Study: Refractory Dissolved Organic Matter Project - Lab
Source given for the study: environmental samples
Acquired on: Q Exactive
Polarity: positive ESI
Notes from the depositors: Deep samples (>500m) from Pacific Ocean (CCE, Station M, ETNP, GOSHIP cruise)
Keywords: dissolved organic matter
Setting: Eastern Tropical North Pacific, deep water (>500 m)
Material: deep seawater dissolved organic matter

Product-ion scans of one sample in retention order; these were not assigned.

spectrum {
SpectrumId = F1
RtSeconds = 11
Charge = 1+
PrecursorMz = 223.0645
   Product m/z      intensity
=============================
       91.0739             66
      112.1025             60
      149.0222             69
      149.0957            110
      153.8432             78
      159.1165             88
      163.0744            187
      177.0542             78
      177.0905            139
      181.0495             74
      181.0867             76
      194.2329             69
      195.1149            117
      198.1076             65
      205.1215             99
      207.0324            127
      223.0616            999
}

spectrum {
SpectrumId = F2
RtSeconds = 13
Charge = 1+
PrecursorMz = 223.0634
   Product m/z      intensity
=============================
       53.0026             71
       56.9185             67
       56.9545             70
       58.9062             72
      100.8801             82
      153.0534             84
      160.1210             70
      205.0852            153
      223.0618            999
}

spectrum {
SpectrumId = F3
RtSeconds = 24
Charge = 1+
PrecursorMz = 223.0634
   Product m/z      intensity
=============================
       64.0074             56
       94.9735             62
      152.0265             83
      152.8496             54
      163.0387             98
      163.0748            105
      177.0537             66
      177.0904            108
      195.0645             74
      195.1002            105
      195.1151             64
      205.0853            130
      207.0319             67
      223.0619            999
}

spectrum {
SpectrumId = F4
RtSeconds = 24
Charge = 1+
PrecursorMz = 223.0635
   Product m/z      intensity
=============================
       86.0849             65
       89.0876             62
      109.0645             72
      111.0051             62
      122.8526             65
      147.8110             72
      158.1532             83
      163.0754            165
      167.1160             69
      177.0545            119
      177.0908            140
      182.8408             62
      188.9581             75
      195.1161            121
      195.9219             78
      205.0857             80
      205.1219             69
      207.0321             73
      223.0618            999
}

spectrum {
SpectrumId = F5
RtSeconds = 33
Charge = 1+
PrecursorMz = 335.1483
   Product m/z      intensity
=============================
       90.9762            999
      204.9565             37
      216.9499             56
      220.9336            130
      224.9404             31
      232.9276             83
      234.9606            268
      238.9451            178
      250.9376            155
      256.9555            122
      284.9391             55
      335.1492            104
}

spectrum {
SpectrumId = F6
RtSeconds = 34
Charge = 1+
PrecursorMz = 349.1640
   Product m/z      intensity
=============================
       59.0083             56
       73.1029             47
       82.9441            123
       90.9759            155
      102.0495             57
      164.9189             88
      182.8671             47
      197.2186             49
      199.8929             56
      202.9813             51
      220.9329             84
      222.0658             47
      230.9348            259
      243.9913             59
      248.9460            309
      254.9319            108
      269.3025             49
      271.1293             58
      274.7391             47
      298.9228            389
      299.1317             62
      303.1600             94
      318.1663             51
      331.1158            119
      349.1626            999
}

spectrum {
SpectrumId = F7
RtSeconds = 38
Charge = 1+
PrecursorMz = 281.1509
   Product m/z      intensity
=============================
      245.1277             20
      249.1221              8
      263.1012              6
      263.1381             81
      281.1488            999
}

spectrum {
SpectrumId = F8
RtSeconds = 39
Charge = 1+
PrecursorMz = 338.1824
   Product m/z      intensity
=============================
      320.1883            999
}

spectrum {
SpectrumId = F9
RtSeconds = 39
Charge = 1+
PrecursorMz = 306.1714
   Product m/z      intensity
=============================
      288.1602              7
      306.1710            999
}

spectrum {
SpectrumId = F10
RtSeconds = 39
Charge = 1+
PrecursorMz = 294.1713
   Product m/z      intensity
=============================
      262.1058             10
      262.1250             10
      276.1210             16
      276.1618             13
      277.1190              5
      294.1712            999
}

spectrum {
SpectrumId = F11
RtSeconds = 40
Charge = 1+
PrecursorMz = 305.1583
   Product m/z      intensity
=============================
      273.1253              7
      287.1380              7
      305.1569            999
}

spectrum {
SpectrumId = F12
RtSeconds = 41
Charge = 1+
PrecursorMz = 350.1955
   Product m/z      intensity
=============================
      304.1216              9
      318.1340              8
      332.1144             17
      332.1521             22
      332.1858             13
      333.1091              7
      333.1455              8
      350.1958            999
}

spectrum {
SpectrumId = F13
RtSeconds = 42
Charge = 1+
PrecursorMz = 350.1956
   Product m/z      intensity
=============================
      234.1137              5
      290.1057              7
      290.1423              6
      300.1246              5
      304.1230              7
      304.1569              5
      304.1919              5
      318.0984              7
      318.1367              9
      332.1210             18
      332.1523             25
      332.1883             16
      333.1466              6
      350.1972            999
}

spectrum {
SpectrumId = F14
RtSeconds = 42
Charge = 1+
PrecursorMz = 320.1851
   Product m/z      intensity
=============================
      232.1349              5
      302.1056              8
      302.1416             12
      302.1767              8
      320.1873            999
}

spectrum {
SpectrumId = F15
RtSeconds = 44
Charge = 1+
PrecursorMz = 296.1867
   Product m/z      intensity
=============================
      195.9149              5
      236.0922              7
      246.0973             10
      250.1088              9
      251.1038              7
      260.1137              7
      264.1049             24
      278.1012              8
      278.1194             15
      278.1760              8
      296.1862            999
}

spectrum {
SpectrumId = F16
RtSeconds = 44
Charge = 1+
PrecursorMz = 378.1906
   Product m/z      intensity
=============================
       63.9591             11
      134.8669             11
      138.9528             12
      180.1038             12
      194.0812              9
      196.0221             11
      198.8922             11
      210.8014             10
      270.8743             11
      288.0884             11
      300.1310             15
      301.1219             17
      332.1172             29
      332.1562             11
      346.1692             13
      350.0934             12
      360.1110             43
      360.1499             18
      360.1820             34
      378.1931            999
}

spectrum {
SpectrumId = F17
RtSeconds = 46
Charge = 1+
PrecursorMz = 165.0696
   Product m/z      intensity
=============================
      109.0647              7
      119.0854              7
      123.0436              7
      123.0799             14
      137.0591             16
      137.0961             17
      147.0438              6
      147.0796             18
      165.0691            999
}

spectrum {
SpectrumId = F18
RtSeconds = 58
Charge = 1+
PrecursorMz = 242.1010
   Product m/z      intensity
=============================
       82.0178              7
       97.0672              7
      137.9560              7
      141.1121              7
      175.2016              8
      178.0852              8
      182.0458              8
      210.0737             25
      214.1245             10
      214.2166             16
      224.0914             16
      242.0999            999
}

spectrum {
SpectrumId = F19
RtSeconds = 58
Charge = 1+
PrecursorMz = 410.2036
   Product m/z      intensity
=============================
       51.9036            172
       70.9734            154
       89.9307            170
       95.0480            168
      153.8808            169
      162.8266            163
      168.1007            154
      210.0746            183
      239.0276            160
      287.1034            245
      301.0652            187
      321.1053            283
      323.0885            175
      329.1021            247
      337.1010            186
      347.0835            258
      347.1212            400
      348.1100            157
      351.1196            490
      365.0937            418
      365.1334            467
      367.1108            166
      375.0784            266
      375.1203            364
      379.1501            176
      393.0896            537
      393.1298            999
      393.1676            491
}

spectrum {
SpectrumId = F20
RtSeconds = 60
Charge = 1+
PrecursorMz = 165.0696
   Product m/z      intensity
=============================
      109.0649              6
      119.0849              8
      123.0796             11
      137.0596             16
      137.0954             12
      147.0436              5
      147.0793             10
      165.0690            999
}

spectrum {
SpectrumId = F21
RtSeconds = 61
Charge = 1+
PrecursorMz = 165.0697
   Product m/z      intensity
=============================
      109.0639              8
      119.0843              9
      123.0791             12
      137.0595             17
      137.0957             12
      141.0640              5
      147.0796             13
      165.0684            999
}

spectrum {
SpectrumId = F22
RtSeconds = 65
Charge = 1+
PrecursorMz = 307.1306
   Product m/z      intensity
=============================
       61.0037             93
       77.0453            114
      102.0540            103
      113.0133             97
      146.0809            272
      146.1313            122
      220.0981            128
      234.1136            196
      244.0983            243
      246.1123            231
      248.0921            129
      248.1319            107
      258.1330            208
      262.1054            504
      263.1034            269
      264.1220            165
      276.1428            999
      280.1212            182
      290.0616            138
      290.1052            369
      290.1458            158
}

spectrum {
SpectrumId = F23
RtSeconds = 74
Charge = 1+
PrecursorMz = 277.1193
   Product m/z      intensity
=============================
       64.9537            226
       86.0877            229
       99.8781            223
      105.9835            208
      108.8994            224
      116.8601            224
      127.1433            204
      148.9923            206
      162.0927            248
      178.9028            225
      190.1200            389
      218.0790            404
      228.1206            420
      232.0704            254
      232.0956            772
      232.1328            361
      233.1273            407
      246.1122            369
      246.1321            766
      250.1070            528
      260.0876            999
      260.1279            743
      260.1656            302
      261.1224            472
}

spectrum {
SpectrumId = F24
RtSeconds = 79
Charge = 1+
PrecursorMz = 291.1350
   Product m/z      intensity
=============================
       50.9327            286
       64.0247            305
       72.0220            299
       78.9413            282
      114.0540            493
      116.0704            667
      122.9847            367
      123.0940            315
      126.0906            323
      130.0857            978
      136.0750            578
      161.8111            334
      232.0976            564
      246.0738            370
      247.1072            563
      260.1116            514
      260.1476            697
      264.0855            606
      274.0711            311
      274.0809            330
      274.1077            999
      274.1487            391
      275.1025            373
      275.1414            536
}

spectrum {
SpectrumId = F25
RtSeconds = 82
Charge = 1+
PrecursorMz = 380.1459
   Product m/z      intensity
=============================
      116.0091            118
      274.1082            127
      289.1093            102
      291.1310            117
      295.1285            105
      303.0988            156
      307.1270            137
      317.1093            252
      318.0957            111
      319.1287            121
      321.1058            334
      331.1507            114
      335.0820            112
      335.1219            642
      335.1574            108
      336.1069            114
      337.1411            128
      339.1197            111
      345.0647             90
      345.1064            326
      346.0924            192
      346.1275            103
      349.1003            297
      349.1645            402
      363.0784            183
      363.1191            999
      363.1560            467
      364.1042            168
}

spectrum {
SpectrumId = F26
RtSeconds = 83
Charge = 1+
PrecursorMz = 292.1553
   Product m/z      intensity
=============================
       73.0413              6
       90.9461              6
      130.0853             13
      192.1360              7
      218.0790             10
      224.0902             11
      238.1902              8
      242.1004              8
      246.1124             18
      260.1476             14
      264.1196              8
      274.1070             17
      274.1441             13
      292.1544            999
}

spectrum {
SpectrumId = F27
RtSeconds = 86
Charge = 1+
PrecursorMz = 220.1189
   Product m/z      intensity
=============================
       62.9750            264
      113.0592            999
      118.0860            464
      125.8644            287
      150.0536            352
      160.0755            315
      174.0901            363
      179.0913            305
      188.1274            456
      192.0656            592
      192.1019            831
      202.1217            630
}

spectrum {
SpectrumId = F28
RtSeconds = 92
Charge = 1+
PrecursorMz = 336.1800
   Product m/z      intensity
=============================
       58.0831              7
       61.0914              6
       62.0688              7
       78.9220              6
       95.9919              8
      114.0539              7
      136.8679              7
      161.7995              6
      165.0636              8
      168.0975              7
      180.1003             19
      211.0803              7
      258.0753              8
      258.1104              7
      262.1072             20
      290.0987             26
      290.1442             13
      291.0956              7
      291.1338             18
      300.1607              8
      301.9518              7
      304.0792             12
      308.1119             21
      318.0622              9
      318.0987             48
      318.1389             39
      319.1226             27
      336.1796            999
}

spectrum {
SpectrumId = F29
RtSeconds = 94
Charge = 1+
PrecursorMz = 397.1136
   Product m/z      intensity
=============================
       57.9686            129
      117.0104            194
      168.0641            141
      211.1479            122
      236.0912            123
      243.0996            120
      262.1074            180
      289.1194            133
      290.1024            283
      305.1111            231
      307.1288            246
      319.0960            132
      319.1301            234
      323.1243            254
      333.1068            404
      333.1423            179
      334.0952            165
      334.1306            175
      335.1229            124
      337.1073            216
      351.1176            583
      351.1543            167
      361.1016            340
      361.1411            202
      365.1006            138
      365.1359            219
      379.1127            999
      379.1541            537
}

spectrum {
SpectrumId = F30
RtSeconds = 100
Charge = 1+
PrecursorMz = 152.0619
   Product m/z      intensity
=============================
       83.0489              9
      110.0598             23
      124.0751             11
      134.0595             10
      152.0612            999
}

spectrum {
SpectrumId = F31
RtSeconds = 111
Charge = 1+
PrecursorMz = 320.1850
   Product m/z      intensity
=============================
       80.0401              6
       80.0449              8
      130.0860              5
      166.0849              7
      230.0813              5
      232.0579              5
      232.0964              8
      256.0976              8
      259.1082              6
      260.1281              8
      270.1330             10
      274.0730             11
      274.1039             26
      275.1026             10
      275.1388             10
      276.1358              5
      276.1635             10
      278.1036              8
      284.0891              5
      292.1189             21
      292.1648              5
      302.1086             26
      302.1446             20
      303.1000             15
      303.1310             18
      320.1870            999
}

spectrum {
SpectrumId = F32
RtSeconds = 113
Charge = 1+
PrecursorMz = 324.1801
   Product m/z      intensity
=============================
      220.0974             67
      234.1117             63
      237.0895             79
      247.1088            101
      248.0922             68
      251.1048            108
      252.0866             59
      261.1235            107
      262.0734             65
      262.1067            164
      263.1041             61
      263.1388             99
      265.0821             55
      265.1205            190
      266.1029             78
      279.0990            228
      279.1350            429
      280.1161            292
      281.1497             88
      289.1192            173
      290.1034            159
      293.1138            167
      293.1490            106
      297.1458             70
      307.0945            302
      307.1299            999
      307.1669            128
      308.1118            251
}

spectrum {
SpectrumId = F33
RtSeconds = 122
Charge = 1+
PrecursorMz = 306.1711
   Product m/z      intensity
=============================
       70.0494             52
      163.0741             48
      178.0846             61
      189.0886             58
      205.0970             64
      233.0928             83
      233.1283             85
      244.0947             85
      245.1262            103
      246.1118            110
      247.1093            184
      261.0866             84
      261.1240            380
      262.0704             49
      262.1047            167
      263.1019            119
      263.1365            161
      265.1163             76
      272.0900             79
      275.1024            194
      275.1371            142
      279.1017            176
      279.1319            233
      280.0436             70
      289.0817            124
      289.1170            999
      289.1515            232
      290.0994            228
}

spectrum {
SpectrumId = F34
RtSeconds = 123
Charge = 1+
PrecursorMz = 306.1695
   Product m/z      intensity
=============================
      130.0856              8
      216.1026              6
      221.7817              6
      242.0825              6
      244.0968              7
      244.1331              8
      246.0766              9
      246.1141             10
      246.1520              6
      247.1073              6
      260.0900             21
      260.1467             12
      261.1230             14
      274.1480              6
      278.0996             16
      288.0892             17
      288.1206             31
      289.1176             18
      306.1708            999
}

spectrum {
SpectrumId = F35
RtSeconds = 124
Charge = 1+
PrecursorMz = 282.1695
   Product m/z      intensity
=============================
      208.0961              6
      222.0773              6
      236.1287              9
      250.1077              6
      264.0839             16
      264.1211             22
      264.1592             14
      282.1708            999
}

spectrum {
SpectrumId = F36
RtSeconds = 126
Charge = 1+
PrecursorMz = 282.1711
   Product m/z      intensity
=============================
      197.0449              5
      236.0917              6
      236.1282              6
      264.0830             10
      264.1208             20
      264.1609             15
      282.1695            999
}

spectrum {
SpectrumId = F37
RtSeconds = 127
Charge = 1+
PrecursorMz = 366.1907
   Product m/z      intensity
=============================
      262.1074            112
      275.1002             74
      277.1180            143
      278.1030             77
      289.1173             98
      293.1140            125
      303.1016            162
      303.1334            146
      304.1185            115
      305.1133            136
      305.1515            142
      307.0936            118
      307.1295            231
      317.1110            128
      321.1087            330
      321.1463            284
      322.1243            145
      323.1629             75
      331.0907             82
      331.1295            232
      335.0882            140
      335.1259            268
      335.1590             74
      349.1036            517
      349.1415            999
      349.1777             87
      350.1230            211
      366.1909            404
}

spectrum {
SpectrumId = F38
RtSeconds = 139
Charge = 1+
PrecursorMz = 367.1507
   Product m/z      intensity
=============================
      233.0817             17
      275.1001             17
      277.1204             27
      289.1183             29
      293.1143             39
      303.0931             30
      303.1319             43
      304.1203             36
      305.1134             19
      305.1490             25
      306.1340             21
      307.0957             27
      307.1307             56
      317.1104             30
      321.1135             75
      321.1401             78
      322.1314             21
      323.1627             24
      331.1276             51
      332.1153             27
      335.0895             30
      335.1263             86
      335.1618             24
      349.1030            111
      349.1415            252
      349.1783             46
      350.1208             51
      367.1530            999
}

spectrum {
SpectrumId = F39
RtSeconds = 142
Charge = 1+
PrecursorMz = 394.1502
   Product m/z      intensity
=============================
      289.1122             95
      293.1147             70
      303.0962            100
      303.1318            101
      305.1505             78
      317.1142            218
      321.1084            115
      321.1454             70
      331.0871            100
      331.1289            238
      332.1143             96
      333.1465            168
      335.1225            259
      345.1087            154
      349.1028            111
      349.1410            386
      350.1226            164
      351.1574            102
      353.1377             70
      359.1245            250
      360.1097             76
      363.1180            393
      363.1577             91
      367.1543             83
      377.0974            144
      377.1361            999
      377.1741            321
      378.1143            138
}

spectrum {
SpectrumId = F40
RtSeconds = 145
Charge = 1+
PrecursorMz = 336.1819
   Product m/z      intensity
=============================
      220.0973             73
      248.1283             63
      259.1097             90
      263.1035            126
      273.1213             82
      274.1063             96
      275.1407            101
      276.1212             99
      277.1193            251
      287.1034             79
      291.0976            144
      291.1352            374
      292.1157            186
      293.1153             66
      293.1504            130
      295.1271             93
      301.1187            131
      302.1030             71
      305.1125            390
      305.1501             64
      309.1096             68
      309.1458            140
      319.0942            228
      319.1301            999
      319.1678            243
      320.1143            235
      320.1526             66
      336.1822            300
}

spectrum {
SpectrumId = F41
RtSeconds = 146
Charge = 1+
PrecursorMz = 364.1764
   Product m/z      intensity
=============================
      244.0960             36
      259.0959             54
      261.1221             43
      273.1137             40
      276.1231             50
      287.1040             69
      291.1321             58
      301.1132             86
      302.1028             45
      303.1365             77
      304.1184             55
      305.1126            198
      305.1484             41
      319.1284            281
      319.1656             58
      320.1102             80
      321.1431             95
      321.1833             64
      323.1230             53
      329.1141            113
      333.1078            185
      333.1441            114
      337.1397             78
      347.0854             54
      347.1235            591
      347.1609            342
      348.1024             78
      364.1776            999
}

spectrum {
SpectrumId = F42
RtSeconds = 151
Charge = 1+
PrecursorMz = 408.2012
   Product m/z      intensity
=============================
      317.1115            165
      320.1151            113
      331.0913            114
      331.1298            224
      335.1233            252
      345.1042            170
      345.1451            268
      346.1300            117
      347.1237            120
      347.1623            112
      349.1035            149
      349.1400            265
      359.1251            262
      363.1185            404
      363.1513            349
      365.1343            102
      365.1720             99
      373.1005            192
      373.1400            248
      374.1273            118
      377.0974            206
      377.1371            418
      377.1718            101
      391.1056            416
      391.1502            999
      391.1883            175
      392.1320            161
      408.2007            733
}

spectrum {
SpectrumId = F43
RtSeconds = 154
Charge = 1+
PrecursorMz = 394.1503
   Product m/z      intensity
=============================
      243.1021             71
      289.1156             84
      303.0971             83
      303.1331             97
      305.1495             84
      317.1131            163
      317.1492             72
      321.1091            150
      321.1463             71
      331.1266            243
      332.1154            125
      333.1459            138
      335.1256            331
      345.1100            177
      349.1027            121
      349.1413            430
      349.1790             71
      350.1189            141
      351.1574             85
      359.1244            191
      359.1598             95
      360.1114             92
      363.1210            397
      363.1585            141
      377.0955             95
      377.1364            999
      377.1735            294
      378.1151            132
}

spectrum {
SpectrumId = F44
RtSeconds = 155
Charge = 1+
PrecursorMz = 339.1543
   Product m/z      intensity
=============================
      234.1133             16
      249.1248             17
      265.1192             25
      275.1027             18
      275.1393             16
      276.0876             17
      276.1232             25
      277.1568             17
      279.1001             33
      279.1351             44
      289.1190             16
      293.1151             57
      293.1512             43
      294.0989             21
      294.1349             36
      303.0985             15
      303.1355             25
      304.1181             19
      307.0951             40
      307.1301             89
      311.1290             18
      320.9869             21
      321.1100            115
      321.1466            154
      321.1844             22
      322.0937             19
      322.1306             39
      339.1585            999
}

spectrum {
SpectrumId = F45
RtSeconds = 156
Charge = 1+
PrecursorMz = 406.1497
   Product m/z      intensity
=============================
      128.0711             89
      301.1174            101
      308.1484            132
      315.1310            107
      325.1149             81
      329.1133            185
      333.1071            104
      333.1429             83
      343.1272            253
      344.1149            107
      345.1452            169
      347.1247            381
      357.1069            125
      361.1006            104
      361.1402            527
      362.1216            145
      363.1544            171
      365.1364             92
      371.1225            194
      371.1619             93
      375.1209            439
      375.1594            226
      379.1525            103
      389.0927            118
      389.1359            999
      389.1764            405
      390.1263             98
      390.1610             73
}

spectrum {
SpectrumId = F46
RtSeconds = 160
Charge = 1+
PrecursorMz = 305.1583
   Product m/z      intensity
=============================
      245.0961              7
      259.1116             10
      260.0896              5
      261.1228              5
      273.1240             11
      277.1194             10
      287.1026             11
      287.1392             16
      305.1552            999
}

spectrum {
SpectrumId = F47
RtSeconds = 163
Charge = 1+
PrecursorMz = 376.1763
   Product m/z      intensity
=============================
      194.0821             12
      253.1201             15
      284.1292             11
      298.1125             13
      312.1285             12
      314.1463             12
      315.1375             11
      316.0853             11
      316.1256             23
      330.1005             20
      330.1412             41
      330.1731             13
      331.1308             28
      331.1656             14
      332.1589             18
      332.1932             10
      340.1235             16
      344.1230             30
      344.1558             20
      344.1878             22
      348.1112             15
      348.1498             22
      358.0968             17
      358.1369             73
      358.1699             46
      359.1251             40
      359.1629             18
      376.1760            999
}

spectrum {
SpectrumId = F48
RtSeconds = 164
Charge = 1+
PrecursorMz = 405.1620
   Product m/z      intensity
=============================
      126.0658             44
      146.0807             30
      154.0605             90
      196.0711             35
      238.0819             51
      256.0923             79
      286.1026            999
      359.1204             33
      373.1377             35
      387.1134             52
      387.1555             62
      405.1654            753
}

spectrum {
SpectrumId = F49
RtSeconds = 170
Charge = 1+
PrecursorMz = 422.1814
   Product m/z      intensity
=============================
      317.1501            157
      319.1285            137
      331.1285            220
      333.1458            193
      345.1067            332
      345.1459            259
      349.1003            172
      349.1407            250
      359.1220            370
      359.1590            211
      360.1471            141
      361.1318            143
      363.1200            329
      363.1572            297
      373.1035            206
      373.1398            223
      377.1318            630
      377.1713            343
      379.1900            176
      387.1165            225
      387.1564            257
      390.1637            136
      391.1086            461
      391.1530            568
      404.1743            136
      405.1230            752
      405.1693            999
      405.2065            133
}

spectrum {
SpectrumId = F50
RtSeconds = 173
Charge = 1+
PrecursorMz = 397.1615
   Product m/z      intensity
=============================
      292.1194             41
      302.1029             34
      306.0981             40
      306.1313             38
      316.1177             42
      320.1121             68
      324.1064             38
      334.1275             72
      338.1229             74
      338.1687             36
      344.1503             32
      348.1077             80
      352.1365             93
      362.1232             70
      362.1590            162
      366.1153            123
      380.0964             30
      380.1331            152
      380.1703            999
      381.1162             30
}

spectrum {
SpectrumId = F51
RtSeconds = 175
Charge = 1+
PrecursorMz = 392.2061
   Product m/z      intensity
=============================
      289.1193             27
      301.1150             25
      303.1318             27
      305.1122             28
      315.0996             27
      315.1343             35
      319.1292             38
      331.1272             31
      331.1654             26
      333.1078             81
      333.1461             89
      343.1244             39
      347.1241             95
      347.1613             72
      348.1075             27
      348.1481             47
      349.1359             33
      349.1792             45
      357.1096             32
      357.1432             39
      361.1031             73
      361.1415            119
      365.1321             42
      375.1174            135
      375.1572            255
      375.1950             44
      376.1421             35
      392.2082            999
}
